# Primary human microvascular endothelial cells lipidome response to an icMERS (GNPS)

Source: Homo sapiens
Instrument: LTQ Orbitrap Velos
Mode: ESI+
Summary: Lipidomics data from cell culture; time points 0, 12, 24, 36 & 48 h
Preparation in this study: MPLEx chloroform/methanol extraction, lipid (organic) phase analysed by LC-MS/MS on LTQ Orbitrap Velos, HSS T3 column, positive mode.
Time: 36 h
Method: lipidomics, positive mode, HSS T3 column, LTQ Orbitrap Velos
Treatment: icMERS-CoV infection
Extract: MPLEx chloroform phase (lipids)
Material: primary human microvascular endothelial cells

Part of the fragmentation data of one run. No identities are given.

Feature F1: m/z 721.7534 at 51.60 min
strong (>30%): 184.0730
medium (5-30%): 185.0765 186.0776 198.0887 245.1527 354.3717 368.3870 386.2762
weak (<5%): 96.0618 137.0578 189.0914 206.8232 219.1738 233.0051 340.3191 459.2679 515.2672 527.3234 535.2914 572.8461 623.4959 665.4371

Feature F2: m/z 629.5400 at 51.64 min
strong (>30%): 341.3570 342.3740 343.3668
medium (5-30%): 271.2941 309.2762 345.3766 611.6641
weak (<5%): 203.1783 205.2089 269.2433 270.2866 281.2582 344.4170 395.4566 397.4106 517.4945 555.6257 571.5497 573.5052 592.7478 610.6928 612.6234

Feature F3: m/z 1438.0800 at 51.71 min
strong (>30%): 706.5947 732.6191
medium (5-30%): 720.6125 746.6279 889.6519 915.6769 1379.0302
weak (<5%): 707.5887 730.6566 733.6421 791.6581 916.7036

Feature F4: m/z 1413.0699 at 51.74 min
strong (>30%): 706.5654 707.4949
medium (5-30%): 720.5787 721.5765 889.6223
weak (<5%): 791.6744 890.6558 1352.9923 1354.0469

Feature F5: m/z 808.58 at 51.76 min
strong (>30%): 184.0548 283.2537
medium (5-30%): 185.0342 227.1766 255.1967
weak (<5%): 186.0862 283.8935 790.7946 791.7210

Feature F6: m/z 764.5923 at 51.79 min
strong (>30%): 184.0345 579.5637 623.5450 706.5702
medium (5-30%): 526.4194 577.6200 578.5870
weak (<5%): 478.4240 524.3649 580.2023 707.2513 729.7200 745.8168 746.7205 747.7469

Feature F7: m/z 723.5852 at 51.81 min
strong (>30%): 340.3444 623.5636
medium (5-30%): 184.1339 283.2536 302.2112 366.4190 422.4262 467.3792 540.4902 583.5237 624.6441 662.6524
weak (<5%): 202.1499 369.4203 370.4332 424.3932 468.4489 541.5195 663.6530 667.4955 705.7481 706.6521

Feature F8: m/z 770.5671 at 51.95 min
strong (>30%): 184.0733
medium (5-30%): 283.2551 658.5927 711.5198
weak (<5%): 629.5901 646.5970 726.8585 752.7225 753.6597

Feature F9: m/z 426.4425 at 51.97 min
strong (>30%): 408.4190
medium (5-30%): 396.4179
weak (<5%): 95.0850 109.1008 114.0557 114.0902 123.1167 272.2949 296.3311 297.3343 300.3253 310.3037 324.3644 336.3622 338.3376 338.3784 354.3708 366.3821 366.4041 378.4106 380.4240 398.4289

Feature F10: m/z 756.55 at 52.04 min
strong (>30%): 184.0175
medium (5-30%): 696.4745 697.4824
weak (<5%): 572.5556 573.5734 695.4922 738.6744

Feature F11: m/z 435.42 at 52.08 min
strong (>30%): 417.4496
medium (5-30%): 123.1128 137.1053 151.1599 183.1616 207.2003 225.2424 239.2368 249.2446 253.2271 267.2462 281.2841 291.2727 295.2884 309.3169 323.3250 337.3362 351.3563 365.3727 379.3777 389.4498 399.4624

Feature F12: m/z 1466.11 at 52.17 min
strong (>30%): 732.6571 733.6621 734.6272
medium (5-30%): 746.6685 747.6549 748.6354 916.7096 1407.2217
weak (<5%): 707.6681 758.7405 759.7097 819.7931 915.7567 917.7974

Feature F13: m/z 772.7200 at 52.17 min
strong (>30%): 184.0730
medium (5-30%): 185.0766 186.0772 326.3774
weak (<5%): 124.9996 283.2624 368.3524 369.3549

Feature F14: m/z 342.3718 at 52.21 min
strong (>30%): 255.2271 287.3386 307.2496 327.7534
medium (5-30%): 86.1058 97.1039 115.0230 125.1349 138.1394 187.1800 189.0952 193.2353 221.2319 239.2757 268.9862 274.3062 282.3037 298.3299 299.3619 301.3762 311.3227 330.0409

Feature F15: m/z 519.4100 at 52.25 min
strong (>30%): 501.4744
medium (5-30%): 461.5447 463.2281 483.4817 502.5322
weak (<5%): 149.1970 151.1945 165.1452 179.2108 191.2175 193.2101 207.0900 337.3773 375.4324 377.3171 379.4222 417.4545 435.2911 459.5490 473.5191 475.4270 491.5519

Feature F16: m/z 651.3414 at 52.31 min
strong (>30%): 295.2318 322.0151 634.2291
medium (5-30%): 277.2827 595.5003 632.9017
weak (<5%): 137.1497 341.3506 371.0432 577.6876 591.6752 594.6517 605.4699 631.8259 634.9299

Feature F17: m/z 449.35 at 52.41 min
strong (>30%): 141.1373 142.1253 290.1650 291.1747 431.4586
medium (5-30%): 85.1196 86.1165 99.1265 109.0938 123.1008 137.1454 149.0587 151.1336 179.2074 289.1433 307.2889 308.1887 309.2386 365.4291 391.4565 407.4659 413.4418

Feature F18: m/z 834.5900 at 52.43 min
strong (>30%): 184.0255 227.1594 309.2469
medium (5-30%): 185.0314 186.0438 649.5094 747.5259
weak (<5%): 208.0069 255.1636 281.2513 550.2294 627.6146 647.5057 651.5211 736.6566 775.6301 788.6468 799.7399 816.0768 816.7707 817.7069 823.0035

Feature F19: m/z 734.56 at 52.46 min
strong (>30%): 184.0685
medium (5-30%): 185.0703 186.0776

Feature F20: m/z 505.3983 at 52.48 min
strong (>30%): 487.4691
medium (5-30%): 392.6798 447.4813 448.8566 449.4786 469.4710 486.7027 488.4756
weak (<5%): 111.1347 137.1393 151.1570 179.0870 295.2749 389.4787 393.3851 403.4660 421.4759 431.5304 445.4861 446.3441 450.4445 475.4201

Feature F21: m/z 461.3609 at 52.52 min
strong (>30%): 85.1109 99.0927 141.1254 155.1613 289.1480 303.1446 307.1783 321.1889
medium (5-30%): 83.0661 113.1160 149.0045 443.4839
weak (<5%): 167.0918 287.1912 288.1802 301.9206 335.3761 391.2638 405.3964 415.4458 442.6714 444.4354

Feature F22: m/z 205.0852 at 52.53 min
strong (>30%): 148.9849
medium (5-30%): 135.0768
weak (<5%): 123.1342 145.1251 159.1734 164.0189

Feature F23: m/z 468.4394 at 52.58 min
strong (>30%): 368.3514 468.4400
medium (5-30%): 311.2935 328.3202
weak (<5%): 123.1165 184.1690 394.3678 412.3774

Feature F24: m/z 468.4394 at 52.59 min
strong (>30%): 368.4037
medium (5-30%): 311.3476 328.3758 412.4079
weak (<5%): 369.3863 450.4937

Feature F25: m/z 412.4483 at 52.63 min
strong (>30%): 412.4507
medium (5-30%): 212.2371 240.2683 394.4398
weak (<5%): 156.1745 184.2059 216.2321 244.2629 268.2995 296.3308 300.3255 366.4088

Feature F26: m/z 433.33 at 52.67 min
strong (>30%): 85.1136 127.1118 141.1213 275.0857 289.0934 307.3326 415.4401
medium (5-30%): 99.1310 109.1339 123.0827 149.0236 191.2074 293.1902 321.2331 363.4096 375.4093 377.2188 414.4567
weak (<5%): 137.1046 139.1205 151.1645 335.2873

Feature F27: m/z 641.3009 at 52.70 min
strong (>30%): 267.2602 624.3179
medium (5-30%): 340.0194 622.5699 623.6759
weak (<5%): 137.1182 249.2818 585.4759

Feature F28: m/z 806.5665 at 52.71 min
strong (>30%): 184.0576
medium (5-30%): 746.5873 747.5720
weak (<5%): 496.4108 550.3937 621.6091 622.5579 623.6744 745.5444

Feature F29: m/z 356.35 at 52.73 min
strong (>30%): 328.3205
medium (5-30%): 356.3524
weak (<5%): 104.0703

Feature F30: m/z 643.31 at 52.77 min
strong (>30%): 626.1832
medium (5-30%): 267.2805 268.2781 269.2513 341.9989 624.6306
weak (<5%): 340.0947 341.0802 587.6304 611.7331

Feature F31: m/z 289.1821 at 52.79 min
strong (>30%): 271.3140
medium (5-30%): 95.1313 109.0860 123.0612 135.1733 161.0513 167.0986 168.9448 191.1842 193.2372 201.1031 225.2037 227.2358 229.2244 230.2218 231.1935 233.2458 243.2692 247.2873 261.2091 272.2964 273.2415

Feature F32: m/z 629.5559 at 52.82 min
strong (>30%): 341.3449 345.3124
medium (5-30%): 267.3226 271.2476 289.2733 327.2629 555.5436 573.6142 593.6613 611.5892
weak (<5%): 145.1325 159.1104 161.2026 163.1501 175.1042 187.1323 189.2354 201.1364 265.3318 537.6807 592.6869 612.6738

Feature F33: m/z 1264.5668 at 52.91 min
strong (>30%): 307.3222 309.2933
medium (5-30%): 279.3174 308.2826 310.3745 333.3910 340.3752 353.4370 440.5258 527.4397 594.5178 614.4740 782.7314 890.8421 941.7204 951.9352 984.7350 1206.5219 1246.2269 1247.0254 1247.8088
weak (<5%): 290.0562

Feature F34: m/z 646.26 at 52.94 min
strong (>30%): 627.6585 628.6370 629.3907
medium (5-30%): 268.1348 309.3379 516.5445 548.8366 586.6536 590.5186 600.7502 609.8273 614.0406 637.5558
weak (<5%): 185.1328 267.2406 269.3182 341.8240 364.4181 365.2080 502.4445 587.7573 610.7643

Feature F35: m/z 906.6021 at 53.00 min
strong (>30%): 309.3026 310.3481 888.6973
medium (5-30%): 227.1788 255.3058 308.1288 335.3547 354.3477 355.0494 428.9673 603.4615 768.4077 776.9501 846.6293 847.5534 849.1388 850.6846 870.6906 871.8030 872.7503 876.9225 889.7682

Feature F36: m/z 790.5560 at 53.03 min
strong (>30%): 605.5696
medium (5-30%): 649.5428 732.5878
weak (<5%): 184.0697 606.3542

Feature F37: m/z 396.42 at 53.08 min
strong (>30%): 340.3621 368.4104 378.3659
medium (5-30%): 326.3954 328.4018 366.4491 379.3947
weak (<5%): 109.0766 284.3328 312.3042 341.3171

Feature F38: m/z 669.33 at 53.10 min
strong (>30%): 295.2590 544.4720 545.5748 650.7039 651.7307 652.5030
medium (5-30%): 227.2347 255.1989 256.2701 277.3474 311.2993 340.0265 531.8358 552.6862 567.5275 607.6166 611.7056 612.6106 613.4429 623.6493 625.7248 632.4890

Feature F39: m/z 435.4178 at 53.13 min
strong (>30%): 95.0850 97.1006 109.1008 111.1164 123.1165 137.1322 151.1477 165.1633 179.1789 183.1375 417.4082 435.4166
medium (5-30%): 113.0593 137.0958 141.0906 155.1062 163.1477 165.1270 179.1426 207.1738 221.1894 249.2210

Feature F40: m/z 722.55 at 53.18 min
strong (>30%): 184.0507 362.2608 364.2868
medium (5-30%): 185.0897 186.0456 359.2646 361.2529 598.5428 662.5319 704.5897
weak (<5%): 266.3138 340.2932 365.2837 537.7029 581.5944 606.5534 661.6290 664.6594 666.4368 677.4449 687.7444 705.7088

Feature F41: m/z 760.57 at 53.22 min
strong (>30%): 184.0640
medium (5-30%): 185.0702 186.0744

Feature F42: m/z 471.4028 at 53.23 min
strong (>30%): 134.9939 247.1154 359.2513
weak (<5%): 89.0510 107.0694 116.9922 183.1433 201.1224 357.6842 415.1395 453.4423

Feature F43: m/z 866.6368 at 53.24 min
strong (>30%): 681.6683 808.7617
medium (5-30%): 184.0880 848.7509
weak (<5%): 227.2239 269.2243 283.3480 491.9437 492.5720 524.6639 525.6727 673.6867 679.8391 734.6071 735.6595 754.8426 781.7325 806.6707 807.8558 821.3320 831.2986 849.6612

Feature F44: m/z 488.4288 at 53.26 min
strong (>30%): 470.3901 471.4384
medium (5-30%): 149.1478 203.1732 234.2485 250.2846 268.2478 432.3220
weak (<5%): 121.0317 150.1927 204.2435 267.2624 327.2897 348.3238 366.4312 428.4059 443.4373 453.2188 456.4874 458.4978 460.4665 469.2381

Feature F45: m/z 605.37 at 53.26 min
strong (>30%): 493.2492 549.3114
medium (5-30%): 95.0851 437.1870 605.3736
weak (<5%): 97.1007 107.0851 109.1009 111.1164 121.1009 123.1165 135.1166 137.1326 149.1324 265.2520 381.1253

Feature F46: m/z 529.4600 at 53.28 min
strong (>30%): 412.4504
medium (5-30%): 123.1167 149.0587 356.3537 473.3180 511.4452 529.4539
weak (<5%): 95.0851 109.1011 111.1163 118.1227 135.0808 137.0955 137.1325 149.0965 151.1470 204.1006 310.3455 328.3213 357.3545 384.3874 398.4256

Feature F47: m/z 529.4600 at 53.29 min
strong (>30%): 511.5670 512.5071
medium (5-30%): 137.0467 172.1166 217.2062 245.2845 328.3938 384.3718 389.3422 398.4007 445.5409 466.6985 471.4993 473.3499 477.3460 483.5682 487.4227 510.7370
weak (<5%): 123.1597 151.1480 207.1462 338.3748

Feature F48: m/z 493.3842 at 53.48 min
strong (>30%): 381.2727 437.2494 475.5071
medium (5-30%): 123.1358 193.1779 236.2401 448.3604 457.5591 474.4638
weak (<5%): 137.1724 139.1667 237.2376 264.2690 265.2271 269.2109 382.3247 433.5091 435.4576 447.4891 476.6568

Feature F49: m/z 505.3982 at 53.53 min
strong (>30%): 487.5198
medium (5-30%): 326.3652 447.5197 449.3392 459.5612 486.5594 488.5769
weak (<5%): 149.1678 151.1940 221.2279 253.1591 267.3045 323.3443 349.2004 363.6837 365.2992 377.3476 381.4443 393.4603 403.3806 429.4475 431.4886

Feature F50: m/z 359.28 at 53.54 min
strong (>30%): 330.3263 331.3297
medium (5-30%): 121.1005 224.7993 278.3495 308.8474 329.1032 359.2791

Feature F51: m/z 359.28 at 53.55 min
strong (>30%): 135.0042 247.2254 303.2272 331.4092 341.3813
medium (5-30%): 119.1537 123.1433 149.1482 151.1519 161.1812 183.1478 192.1490 233.1444 252.1355 261.3004 271.2661 299.1424 308.2662 313.3835 317.1594 324.1967 342.3878

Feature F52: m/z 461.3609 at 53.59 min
strong (>30%): 149.0230
medium (5-30%): 207.1013 433.3309 461.3566
weak (<5%): 95.0850 97.1009 109.1008 111.1162 121.1007 123.1163 135.1162 137.1326 167.0334 177.1625 179.0699 222.1857 223.1904 260.7440 338.0273

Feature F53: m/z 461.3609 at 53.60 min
strong (>30%): 85.1129 99.0855 141.1082 155.1497 289.1163 303.1369 307.1909 321.2093
medium (5-30%): 113.1529 149.0232 167.1516 207.0086 443.5205
weak (<5%): 191.1642 222.2195 301.3471 303.7678 317.3125 335.2316 415.4518 433.4383 444.5370

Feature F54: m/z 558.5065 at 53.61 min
strong (>30%): 540.5668 541.5546
medium (5-30%): 394.3453 413.3043 447.4622 470.7715 500.7276 502.3252 503.1153 512.5566 523.2302 539.6398 549.5851
weak (<5%): 219.0799 319.6544 438.7756 451.4178 471.5760 474.4964 522.5847 526.4920 544.5745

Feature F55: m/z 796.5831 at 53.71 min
strong (>30%): 184.0599
medium (5-30%): 326.3719 737.5190
weak (<5%): 413.4484 611.6690 613.6082 655.6129 777.8860 778.6009

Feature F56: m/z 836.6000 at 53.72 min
strong (>30%): 184.0210 651.5535
medium (5-30%): 185.0293
weak (<5%): 186.1148 208.0308 565.3132 629.5960 649.4648 676.4512 677.5463 678.5355 738.5917 749.6591 818.7271

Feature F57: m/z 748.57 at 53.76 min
strong (>30%): 184.0356
medium (5-30%): 185.0513 186.0711 388.2694 390.3184
weak (<5%): 359.2804 361.3843 362.2724 364.3408 624.5938 730.6743

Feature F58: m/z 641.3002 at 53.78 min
strong (>30%): 267.2537 624.1711
medium (5-30%): 339.9904
weak (<5%): 153.1221 249.2962 622.1800

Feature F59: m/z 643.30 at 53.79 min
strong (>30%): 267.2234 626.2478
medium (5-30%): 268.3352 269.3026 339.9991 341.1339 342.0564 625.5954
weak (<5%): 153.0734 205.2614 249.2830 608.8894 624.2267

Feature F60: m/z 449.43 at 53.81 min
strong (>30%): 309.2519 431.4291
medium (5-30%): 137.1046 141.1549 142.1271 197.1554 211.1519 225.1503 239.1935 253.2017 267.2266 281.2271 290.1486 291.1935 295.2705 323.2676 337.4007 351.3373 365.3459 379.3140 393.3918 403.4503

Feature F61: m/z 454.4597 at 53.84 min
strong (>30%): 419.5060 437.4565
medium (5-30%): 123.1289 167.1468 380.4352 401.4701 418.8532 436.5066
weak (<5%): 109.1312 149.1711 205.2083 297.3519 311.3100 353.2770 366.4412 384.3980 394.4211 398.3495 399.3065 408.5025

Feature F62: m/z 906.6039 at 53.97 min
strong (>30%): 846.7468 847.6893 888.9035 889.8318
medium (5-30%): 282.3416 504.3011 505.5205 565.7725 624.4017 629.7288 721.9430 723.8110 760.4412 787.6051 842.7177 848.5656 849.1794 860.8256 861.6337 870.8834 871.9034 876.0726

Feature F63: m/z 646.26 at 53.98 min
strong (>30%): 627.6658 628.6650
medium (5-30%): 297.3101 337.3655 342.0615 349.4231 377.3324 405.4112 485.4908 524.5869 571.5925 585.6974 586.7906 587.5660 590.5238 600.8397 601.4973 610.7399 614.6495 629.4522
weak (<5%): 525.3658 544.9006
